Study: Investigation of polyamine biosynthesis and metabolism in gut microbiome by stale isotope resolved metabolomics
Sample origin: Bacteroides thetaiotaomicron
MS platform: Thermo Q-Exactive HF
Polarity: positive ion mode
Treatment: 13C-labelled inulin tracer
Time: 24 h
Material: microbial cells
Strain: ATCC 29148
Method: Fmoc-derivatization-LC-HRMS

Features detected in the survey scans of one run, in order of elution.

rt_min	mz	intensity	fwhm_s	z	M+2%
5.21	204.081	1.6e6	23	1	-
5.21	270.128	9.6e5	10	-	-
5.22	214.065	6.5e6	22	1	17
5.22	111.039	2.9e6	6	-	-
5.22	102.034	2.8e6	22	-	-
5.23	82.538	2.4e6	39	-	-
5.23	574.286	1.6e6	16	1	6
5.23	232.076	1.4e6	22	1	-
5.24	84.960	1.9e6	21	-	-
5.27	88.024	8.6e5	6	-	-
5.29	279.116	9.7e5	10	1	-
5.32	304.112	1.9e6	11	1	-
5.33	243.088	1.5e6	14	1	12
5.35	113.964	1.2e6	32	-	-
5.35	399.223	1.0e6	17	-	-
5.35	449.199	9.4e5	10	1	-
5.36	444.244	6.1e6	15	1	4
5.36	472.275	1.5e6	15	1	-
5.37	127.989	7.7e5	341	-	-
5.38	91.055	1.7e6	9	-	-
5.41	146.060	4.9e6	17	1	-
5.41	118.065	1.0e6	13	-	-
5.41	246.198	7.3e5	10	1	38
5.42	247.144	4.0e6	12	1	-
5.43	88.024	1.3e6	9	-	-
5.46	91.055	3.1e6	8	-	-
5.48	130.008	6.6e6	3	-	-
5.49	516.301	1.0e6	14	1	-
5.50	488.270	6.0e6	13	1	5
5.50	111.039	2.9e6	4	-	-
5.50	102.034	2.8e6	6	-	-
5.50	82.538	2.6e6	13	-	-
5.50	88.024	1.4e6	4	-	-
5.50	493.226	1.2e6	9	1	-
5.50	222.113	7.8e5	15	-	-
5.52	130.008	5.7e6	11	-	-
5.52	376.187	1.7e6	26	-	-
5.53	443.249	7.7e5	10	-	-
5.54	471.244	8.1e5	12	-	-
5.56	488.229	4.0e6	13	1	7
